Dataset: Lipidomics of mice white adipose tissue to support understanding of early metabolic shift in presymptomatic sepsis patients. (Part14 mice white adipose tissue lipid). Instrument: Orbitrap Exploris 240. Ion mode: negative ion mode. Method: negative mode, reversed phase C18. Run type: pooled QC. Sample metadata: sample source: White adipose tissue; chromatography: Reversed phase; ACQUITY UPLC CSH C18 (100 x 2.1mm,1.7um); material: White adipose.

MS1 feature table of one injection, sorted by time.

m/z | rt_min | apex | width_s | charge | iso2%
869.008 | 4.38 | 4.0e5 | 7 | 1 | -
948.118 | 4.38 | 3.3e5 | 7 | - | -
942.085 | 4.38 | 3.2e5 | 5 | - | -
857.130 | 4.38 | 2.9e5 | 5 | - | -
909.112 | 4.40 | 6.1e5 | 7 | 1 | -
802.133 | 4.40 | 4.7e5 | 13 | - | -
912.012 | 4.40 | 3.8e5 | 7 | 1 | -
896.039 | 4.40 | 3.7e5 | 9 | 1 | -
788.147 | 4.40 | 3.5e5 | 9 | - | -
816.142 | 4.40 | 3.1e5 | 5 | 1 | -
797.126 | 4.41 | 2.9e6 | 10 | 1 | 91
717.104 | 4.41 | 2.4e6 | 10 | 1 | 53
653.087 | 4.41 | 1.4e6 | 5 | 1 | 36
824.146 | 4.41 | 1.3e6 | 10 | 1 | 65
1489.286 | 4.41 | 1.1e6 | 3 | 1 | 52
1487.289 | 4.41 | 5.7e5 | 3 | 1 | -
745.049 | 4.41 | 4.6e5 | 6 | - | -
581.049 | 4.41 | 4.6e5 | 8 | - | -
821.120 | 4.41 | 4.5e5 | 5 | 1 | 60
1399.234 | 4.41 | 4.2e5 | 4 | 1 | -
879.194 | 4.41 | 3.7e5 | 5 | 1 | 76
739.089 | 4.41 | 3.4e5 | 5 | 1 | -
929.053 | 4.41 | 3.2e5 | 3 | - | -
582.048 | 4.41 | 3.1e5 | 9 | - | -
815.140 | 4.41 | 2.9e5 | 5 | - | -
202.079 | 4.42 | 2.8e6 | 9 | 1 | -
886.013 | 4.42 | 1.3e6 | 12 | 1 | 106
373.045 | 4.42 | 7.5e5 | 5 | 1 | 21
761.148 | 4.42 | 6.9e5 | 9 | 1 | 62
719.148 | 4.42 | 6.1e5 | 9 | 1 | 95
298.047 | 4.42 | 4.5e5 | 5 | - | -
599.060 | 4.42 | 4.0e5 | 5 | - | -
203.074 | 4.42 | 3.6e5 | 7 | - | -
447.063 | 4.42 | 3.1e5 | 11 | 1 | -
1251.216 | 4.42 | 2.8e5 | 3 | - | -
201.071 | 4.42 | 2.8e5 | 7 | - | -
203.087 | 4.43 | 8.1e5 | 9 | - | -
1337.266 | 4.43 | 5.9e5 | 3 | 1 | -
299.027 | 4.43 | 5.5e5 | 7 | - | -
873.044 | 4.43 | 3.5e5 | 3 | - | -
1247.219 | 4.43 | 3.4e5 | 3 | 1 | -
858.072 | 4.43 | 3.1e5 | 9 | 1 | -
310.931 | 4.43 | 3.0e5 | 27 | - | -
568.089 | 4.43 | 2.9e5 | 5 | 1 | -
297.047 | 4.44 | 1.7e6 | 7 | - | -
1025.161 | 4.44 | 1.4e6 | 4 | 1 | 92
371.066 | 4.44 | 1.2e6 | 7 | 1 | 20
1117.211 | 4.44 | 1.1e6 | 4 | 1 | 34
683.135 | 4.44 | 9.3e5 | 5 | 1 | 40
1115.211 | 4.44 | 8.7e5 | 4 | 1 | -
722.050 | 4.44 | 8.3e5 | 5 | 1 | 46
567.087 | 4.44 | 4.9e5 | 7 | - | -
935.112 | 4.44 | 3.5e5 | 4 | - | -
639.127 | 4.45 | 2.8e6 | 5 | 1 | 40
593.122 | 4.45 | 2.5e6 | 5 | 1 | 32
778.013 | 4.45 | 1.1e6 | 7 | 1 | -
824.004 | 4.45 | 1.0e6 | 6 | 1 | 68
521.082 | 4.45 | 8.8e5 | 9 | 1 | 32
834.035 | 4.45 | 5.4e5 | 5 | 1 | 56
780.046 | 4.45 | 5.3e5 | 6 | 1 | 61
1332.173 | 4.45 | 4.6e5 | 3 | 1 | 106
813.974 | 4.45 | 4.3e5 | 7 | 1 | -
729.024 | 4.45 | 3.8e5 | 6 | 1 | 61
739.051 | 4.45 | 3.8e5 | 5 | 1 | 52
769.148 | 4.45 | 3.7e5 | 6 | 1 | 69
953.122 | 4.46 | 2.6e6 | 5 | - | -
954.122 | 4.46 | 2.6e6 | 5 | 1 | 56
755.961 | 4.46 | 1.7e6 | 6 | 1 | 55
727.102 | 4.46 | 1.6e6 | 6 | 1 | 56
788.076 | 4.46 | 1.2e6 | 7 | 1 | 81
815.973 | 4.46 | 5.1e5 | 7 | 1 | 47
761.997 | 4.46 | 3.7e5 | 7 | 1 | -
654.302 | 4.47 | 1.8e6 | 5 | 1 | -
753.963 | 4.47 | 1.4e6 | 6 | 1 | -
695.130 | 4.49 | 7.4e5 | 5 | 1 | 36
714.054 | 4.49 | 5.3e5 | 5 | 1 | 58
706.023 | 4.49 | 4.3e5 | 6 | 1 | 30
346.177 | 4.49 | 4.3e5 | 4 | - | -
564.344 | 4.50 | 1.5e6 | 5 | 1 | 10
704.026 | 4.50 | 3.8e5 | 6 | 1 | -
664.435 | 4.54 | 3.3e5 | 5 | 1 | -
519.103 | 4.56 | 2.5e6 | 7 | 1 | 29
789.144 | 4.56 | 1.8e6 | 5 | 1 | 55
772.026 | 4.56 | 3.3e5 | 11 | - | -
609.153 | 4.56 | 2.8e5 | 6 | 1 | 38
715.125 | 4.57 | 4.5e5 | 13 | - | -
256.955 | 4.57 | 3.3e5 | 14 | - | -
669.120 | 4.58 | 1.8e6 | 9 | 1 | 30
734.018 | 4.58 | 5.0e5 | 8 | 1 | -
795.146 | 4.59 | 5.6e5 | 7 | 1 | 77
822.166 | 4.59 | 3.5e5 | 7 | 1 | 58
579.070 | 4.61 | 1.5e6 | 12 | 1 | 44
744.047 | 4.61 | 1.1e6 | 7 | 1 | 73
725.121 | 4.61 | 7.5e5 | 8 | 1 | -
736.016 | 4.61 | 5.5e5 | 8 | 1 | 39
848.058 | 4.63 | 2.7e6 | 7 | 1 | 90
829.134 | 4.63 | 1.2e6 | 7 | 1 | 56
754.076 | 4.63 | 5.7e5 | 8 | - | -
207.837 | 4.63 | 4.0e5 | 12 | - | -
858.087 | 4.64 | 2.7e6 | 6 | 1 | 59
